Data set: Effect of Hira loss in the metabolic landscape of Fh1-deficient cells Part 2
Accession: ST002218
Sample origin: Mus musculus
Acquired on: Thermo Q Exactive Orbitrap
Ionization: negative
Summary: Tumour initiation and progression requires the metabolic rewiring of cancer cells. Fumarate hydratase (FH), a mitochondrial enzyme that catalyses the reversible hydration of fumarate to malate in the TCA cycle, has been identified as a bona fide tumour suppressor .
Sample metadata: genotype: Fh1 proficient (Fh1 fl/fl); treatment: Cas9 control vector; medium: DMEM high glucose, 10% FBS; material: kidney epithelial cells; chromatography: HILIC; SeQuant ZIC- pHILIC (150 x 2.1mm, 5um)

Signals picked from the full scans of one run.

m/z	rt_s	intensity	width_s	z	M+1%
149.046	566	6.1e5	21	-	-
72.993	566	2.5e5	19	-	-
218.078	566	2.4e5	12	-	-
529.171	566	1.3e5	10	-	-
100.004	566	1.2e5	7	-	-
130.051	567	6.8e5	6	-	-
116.929	567	4.4e5	30	-	-
379.065	567	3.3e5	10	-	-
290.088	567	3.1e5	10	-	-
265.048	567	2.4e5	6	-	-
227.093	567	1.5e5	86	-	-
265.148	567	1.4e5	42	-	-
166.044	567	1.1e5	12	-	-
112.017	567	1.1e5	10	-	-
537.141	567	1.0e5	5	-	-
326.053	567	8.1e4	7	-	-
126.012	568	8.6e5	5	-	-
176.056	568	3.8e5	12	-	-
244.119	568	2.3e5	34	-	-
313.052	568	2.0e5	5	-	-
374.113	568	2.0e5	5	-	-
215.056	568	1.7e5	12	-	-
218.010	568	1.6e5	6	-	-
347.075	568	1.3e5	11	-	-
300.112	568	1.2e5	14	-	-
445.083	568	9.4e4	7	-	-
199.001	570	5.4e5	12	-	-
194.049	570	4.7e5	10	-	-
415.103	570	3.7e5	6	-	-
382.049	570	3.5e5	10	-	-
123.969	570	3.1e5	5	-	-
206.010	570	2.4e5	7	-	-
242.104	570	1.9e5	27	-	-
155.108	570	1.4e5	12	-	-
109.041	570	1.4e5	9	-	-
322.082	570	1.2e5	10	-	-
79.957	571	5.9e5	5	-	-
433.114	571	5.8e5	10	1	20
436.114	571	5.3e5	14	1	20
273.000	571	1.8e5	6	-	-
166.975	571	1.7e5	6	-	-
492.120	571	1.7e5	7	-	-
472.118	571	1.6e5	5	-	-
405.119	571	1.6e5	6	-	-
460.111	571	1.5e5	11	-	-
219.186	571	1.3e5	46	-	-
123.978	571	1.2e5	7	-	-
169.123	571	1.1e5	6	-	-
137.001	571	1.0e5	43	-	-
136.040	571	9.4e4	4	-	-
585.125	572	2.5e5	9	-	-
74.991	572	1.7e5	124	-	-
263.071	572	1.7e5	6	-	-
452.168	572	1.6e5	9	-	-
710.140	572	1.1e5	6	-	-
874.097	573	3.7e5	9	-	-
521.034	573	2.1e5	9	-	-
110.025	573	1.8e5	16	-	-
646.048	573	1.3e5	6	-	-
155.071	573	1.2e5	10	-	-
771.063	573	1.1e5	9	-	-
445.107	573	1.0e5	7	-	-
624.067	575	6.9e5	9	1	17
749.082	575	6.4e5	9	1	11
144.111	575	3.0e5	238	-	-
99.009	575	2.6e5	55	-	-
320.092	575	2.0e5	9	-	-
324.016	575	1.3e5	7	-	-
85.030	576	8.6e5	24	-	-
158.127	576	3.4e5	571	-	-
221.182	576	2.4e5	119	-	-
213.186	576	1.7e5	46	-	-
112.999	576	1.6e5	15	-	-
113.036	576	1.3e5	19	-	-
93.019	576	1.2e5	7	-	-
124.020	577	7.7e5	7	-	-
123.970	577	5.9e5	12	-	-
305.045	577	5.7e5	52	1	10
124.000	577	5.6e5	10	-	-
134.895	577	5.1e5	6	-	-
124.044	577	4.2e5	14	-	-
123.998	577	3.4e5	15	-	-
374.037	577	1.8e5	7	-	-
881.170	577	1.7e5	7	-	-
306.067	578	9.0e5	17	1	6
140.072	578	7.8e5	60	-	-
756.156	578	2.6e5	10	-	-
80.917	578	1.6e5	5	-	-
243.985	578	1.5e5	5	-	-
111.947	578	1.3e5	10	-	-
631.141	580	6.9e5	11	1	18
124.001	580	6.7e5	12	-	-
505.107	580	4.7e5	7	-	-
79.956	580	3.7e5	9	-	-
124.017	580	3.4e5	15	-	-
630.122	580	3.1e5	9	-	-
106.981	580	3.1e5	16	-	-
164.000	580	1.3e5	11	-	-
245.114	581	6.3e5	14	-	-
306.086	581	2.8e5	27	-	-
762.211	581	2.4e5	7	-	-
277.059	581	1.3e5	12	-	-
636.176	581	1.1e5	6	-	-
268.104	582	8.9e5	9	-	-
123.994	582	6.3e5	12	-	-
637.196	582	5.9e5	9	-	-
364.092	582	3.7e5	15	-	-
79.958	583	7.3e5	5	-	-
345.144	583	2.8e5	10	-	-
185.082	583	2.5e5	161	-	-
418.149	583	1.5e5	6	-	-
328.117	584	9.4e5	12	-	-
279.077	584	8.5e5	15	1	14
638.215	584	5.7e5	11	-	-
286.061	584	4.4e5	16	-	-
341.150	584	3.4e5	12	-	-
346.128	584	3.0e5	12	-	-
763.230	584	2.9e5	11	-	-
189.077	584	2.4e5	29	-	-
348.088	584	2.3e5	9	-	-
90.045	584	2.0e5	7	-	-
692.244	584	1.8e5	5	-	-
132.868	584	1.7e5	6	-	-
275.054	584	1.6e5	5	-	-
170.082	584	1.5e5	37	-	-
261.132	584	1.3e5	6	-	-
241.072	584	1.2e5	10	-	-
140.072	586	9.2e5	34	-	-
292.073	586	7.6e5	14	1	6
217.048	586	7.4e5	5	-	-
112.052	586	6.3e5	95	-	-
300.086	586	4.8e5	11	-	-
152.996	586	4.3e5	14	-	-
188.093	586	3.9e5	17	-	-
202.084	586	3.8e5	11	-	-
643.250	586	2.8e5	9	-	-
213.017	586	2.6e5	15	-	-
191.020	586	2.6e5	17	-	-
376.138	586	2.1e5	12	-	-
258.039	586	1.9e5	11	-	-
895.318	586	1.9e5	11	-	-
112.041	586	1.7e5	30	-	-
146.046	586	1.6e5	17	-	-
299.102	586	1.6e5	14	-	-
89.038	586	1.4e5	7	-	-
473.240	586	1.0e5	7	-	-
283.107	586	9.9e4	14	-	-
144.030	586	8.8e4	7	-	-
575.200	587	6.7e5	11	1	28
230.020	587	6.5e5	16	-	-
162.077	587	3.8e5	11	-	-
423.158	587	2.9e5	16	-	-
78.958	587	2.1e5	7	-	-
201.077	587	2.0e5	24	-	-
297.047	587	1.7e5	42	-	-
303.097	587	1.6e5	11	-	-
79.526	587	1.5e5	12	-	-
775.339	587	1.3e5	9	-	-
381.203	587	9.8e4	12	-	-
149.061	587	9.2e4	24	-	-
358.127	587	9.1e4	21	-	-
513.199	588	7.0e5	10	1	21
644.270	588	5.1e5	10	1	25
181.027	588	3.7e5	12	-	-
110.072	588	3.6e5	23	-	-
769.284	588	3.2e5	12	-	-
125.001	588	3.0e5	14	-	-
349.162	588	3.0e5	12	-	-
78.959	588	2.6e5	12	-	-
693.264	588	2.3e5	12	-	-
215.093	588	2.0e5	31	-	-
442.125	588	1.8e5	10	-	-
167.011	588	1.7e5	12	-	-
152.044	588	1.4e5	7	-	-
211.134	588	1.3e5	40	-	-
824.333	588	1.2e5	7	-	-
144.067	588	1.2e5	34	-	-
169.123	588	8.7e4	28	-	-
155.059	589	4.3e5	28	-	-
93.046	589	3.0e5	22	-	-
329.124	589	2.2e5	25	-	-
241.145	589	1.9e5	31	-	-
832.304	589	1.4e5	9	-	-
205.160	589	1.3e5	30	-	-
175.061	589	1.2e5	11	-	-
557.188	589	1.2e5	7	-	-
145.123	591	1.4e5	34	-	-
216.088	591	1.0e5	30	-	-
321.050	591	1.0e5	6	-	-
303.145	591	8.2e4	20	-	-
137.036	592	2.7e5	36	-	-
127.077	592	2.3e5	69	-	-
228.064	592	2.0e5	11	-	-
394.147	592	1.8e5	13	-	-
668.268	592	1.7e5	11	-	-
78.959	592	1.6e5	6	-	-
103.015	592	1.3e5	26	-	-
223.134	592	1.1e5	35	-	-
154.042	592	9.5e4	28	-	-
192.988	593	2.2e5	14	-	-
136.052	593	9.0e4	18	-	-
341.120	593	8.9e4	16	-	-
309.132	594	8.1e5	23	-	-
239.140	594	6.8e5	145	-	-
303.084	594	5.7e5	16	1	11
156.066	594	3.1e5	25	-	-
336.142	596	3.3e5	21	-	-
131.046	596	1.5e5	14	-	-
545.223	597	4.3e5	10	1	20
124.122	597	1.5e5	24	-	-
155.071	597	1.0e5	28	-	-
592.199	597	8.1e4	24	-	-
413.135	598	9.5e5	11	1	12
143.556	598	3.0e5	13	-	-
622.219	598	1.1e5	9	-	-
282.066	598	1.1e5	18	-	-
261.064	598	8.7e4	10	-	-
354.073	598	8.4e4	20	-	-
365.116	599	7.2e5	11	1	14
253.988	599	9.6e4	29	-	-
435.117	599	8.8e4	10	-	-
229.083	601	3.5e5	28	-	-
310.102	601	3.1e5	11	1	14
576.204	601	1.5e5	13	-	-
371.137	601	1.2e5	20	-	-
95.980	601	9.0e4	39	-	-
521.190	601	8.8e4	11	-	-
567.206	601	8.4e4	8	-	-
187.061	602	1.8e5	45	-	-
392.195	602	1.5e5	19	-	-
348.097	602	1.2e5	13	-	-
207.938	602	9.3e4	10	-	-
428.215	602	8.2e4	20	-	-
290.092	603	9.4e5	13	1	8
263.082	603	1.9e5	11	-	-
154.056	603	1.9e5	16	-	-
255.009	603	1.8e5	13	-	-
499.209	603	1.7e5	11	-	-
496.118	603	1.5e5	10	-	-
127.040	603	1.1e5	34	-	-
385.116	603	8.1e4	20	-	-
239.014	604	6.5e5	9	-	-
420.119	604	3.6e5	11	1	17
370.016	604	1.1e5	8	-	-
530.189	604	9.8e4	11	-	-
227.972	604	9.3e4	8	-	-
285.064	606	4.7e5	11	-	-
365.150	606	3.4e5	16	1	16
450.102	606	2.3e5	9	-	-
466.168	606	1.6e5	14	-	-
281.978	606	1.5e5	10	-	-
297.056	606	1.4e5	8	-	-
214.072	606	1.4e5	31	-	-
301.059	606	1.1e5	18	-	-
149.097	606	1.0e5	33	-	-
496.152	606	9.5e4	10	-	-
331.114	607	1.1e5	18	-	-
148.005	607	8.9e4	11	-	-
100.986	608	2.2e5	30	-	-
176.044	608	1.2e5	20	-	-
435.174	608	1.0e5	13	-	-
127.051	610	6.3e5	4	-	-
219.167	610	9.6e4	23	-	-
322.114	611	4.5e5	7	-	-
276.064	611	4.5e5	6	-	-
334.106	611	1.6e5	5	-	-
487.152	611	1.4e5	6	-	-
327.141	612	7.6e5	10	1	10
300.131	612	6.0e5	10	1	9
457.168	612	2.7e5	9	-	-
116.929	612	2.2e5	23	-	-
331.072	612	1.4e5	18	-	-
174.077	612	9.0e4	20	-	-
292.059	613	2.5e5	10	-	-
383.194	613	1.5e5	6	-	-
245.078	613	1.4e5	9	-	-
735.290	613	1.0e5	5	-	-
476.109	613	8.7e4	6	-	-
229.072	613	8.1e4	20	-	-
336.095	615	4.9e5	10	-	-
241.012	615	3.7e5	9	-	-
379.131	615	3.3e5	10	-	-
402.165	615	3.2e5	14	-	-
504.146	615	1.3e5	7	-	-
120.046	615	1.3e5	34	-	-
158.046	615	1.2e5	19	-	-
136.041	615	8.7e4	11	-	-
244.171	615	8.1e4	20	-	-
314.113	616	9.1e5	10	1	19
385.147	616	6.2e5	14	1	21
145.076	616	4.8e5	9	-	-
145.039	616	4.2e5	11	-	-
243.039	616	3.4e5	21	-	-
239.077	616	1.8e5	6	-	-
200.997	616	1.3e5	19	-	-
219.187	616	1.1e5	10	-	-
460.172	616	1.1e5	15	-	-
497.139	616	9.5e4	16	-	-
145.050	617	4.8e5	11	-	-
194.046	617	2.1e5	11	-	-
475.148	617	2.0e5	20	-	-
293.136	617	1.9e5	11	-	-
232.102	617	1.1e5	4	-	-
126.039	617	1.1e5	7	-	-
357.154	618	5.8e5	20	-	-
145.074	618	5.5e5	7	-	-
145.048	618	4.7e5	16	-	-
328.115	618	1.6e5	11	-	-
244.987	618	1.4e5	10	-	-
85.030	619	6.4e5	22	-	-
131.046	619	6.2e5	4	-	-
109.041	619	4.9e5	14	-	-
329.087	619	3.0e5	16	-	-
404.057	619	2.1e5	11	-	-
154.087	619	1.9e5	28	-	-
188.068	621	6.0e5	15	-	-
115.921	621	3.5e5	20	-	-
97.041	621	2.9e5	15	-	-
86.025	621	2.3e5	66	-	-
82.030	621	2.2e5	10	-	-
525.204	621	1.6e5	17	-	-
509.100	621	1.6e5	12	-	-
254.698	621	1.5e5	14	-	-
292.128	621	9.3e4	15	-	-
272.089	621	8.6e4	12	-	-
808.120	622	6.1e5	12	1	31
243.028	622	4.5e5	12	-	-
459.170	622	3.5e5	17	-	-
607.228	622	2.4e5	16	-	-
128.048	622	1.9e5	6	-	-
358.146	622	1.7e5	12	-	-
71.014	622	1.3e5	28	-	-
403.556	623	7.7e5	12	-	-
307.115	623	6.1e5	11	1	23
830.101	623	1.2e5	10	-	-
137.024	623	1.1e5	10	-	-
102.056	624	6.6e5	131	-	-
145.015	624	3.8e5	6	-	-
84.046	624	1.3e5	15	-	-
99.056	624	9.3e4	11	-	-
113.036	626	7.9e5	6	-	-
197.055	626	1.7e5	19	-	-
181.039	626	1.2e5	17	-	-
103.015	626	1.1e5	25	-	-
203.021	626	1.1e5	19	-	-
246.057	626	8.2e4	30	-	-
481.165	627	9.3e5	22	1	18
524.201	627	7.7e5	25	-	-
314.117	627	6.8e5	11	-	-
87.009	627	5.1e5	10	-	-
248.033	627	3.3e5	15	-	-
265.021	627	3.2e5	27	-	-
193.035	627	2.7e5	15	-	-
692.254	627	2.6e5	13	1	37
95.025	627	1.5e5	21	-	-
649.216	627	1.5e5	16	-	-
96.960	627	1.4e5	31	-	-
305.065	627	1.4e5	10	-	-
219.186	627	1.1e5	26	-	-
187.098	627	9.9e4	4	-	-
860.305	627	8.5e4	10	-	-
169.123	627	8.3e4	33	-	-
114.020	628	5.5e5	15	-	-
277.115	628	4.0e5	9	-	-
487.179	628	3.9e5	20	-	-
299.025	628	2.0e5	14	-	-
365.136	628	1.3e5	11	-	-
145.123	628	1.3e5	24	-	-
627.222	628	1.1e5	9	-	-
195.060	628	8.3e4	11	-	-
299.097	629	5.5e5	11	1	14
188.104	629	2.4e5	9	-	-
567.238	629	2.3e5	18	-	-
311.100	629	1.6e5	9	-	-
342.135	629	1.6e5	13	-	-
467.149	629	1.4e5	9	-	-
230.022	629	1.1e5	11	-	-
476.109	629	1.0e5	14	-	-
118.051	631	7.7e5	5	-	-
735.290	631	1.7e5	13	1	16
385.116	631	1.3e5	13	-	-
433.072	631	1.0e5	11	-	-
185.118	631	8.9e4	21	-	-
510.185	631	8.4e4	11	-	-
308.058	633	2.1e5	25	-	-
230.039	633	1.4e5	10	-	-
236.078	633	1.2e5	18	-	-
155.059	633	8.9e4	19	-	-
335.096	634	2.3e5	13	-	-
248.973	634	1.7e5	38	-	-
204.034	634	1.3e5	10	-	-
365.150	634	8.9e4	18	-	-
126.056	634	8.3e4	21	-	-
249.055	636	7.5e5	15	1	9
322.114	636	2.3e5	16	-	-
266.088	636	1.6e5	15	-	-
191.129	636	8.7e4	24	-	-
220.029	636	8.2e4	13	-	-
319.027	637	4.1e5	18	1	12
207.036	637	1.7e5	9	-	-
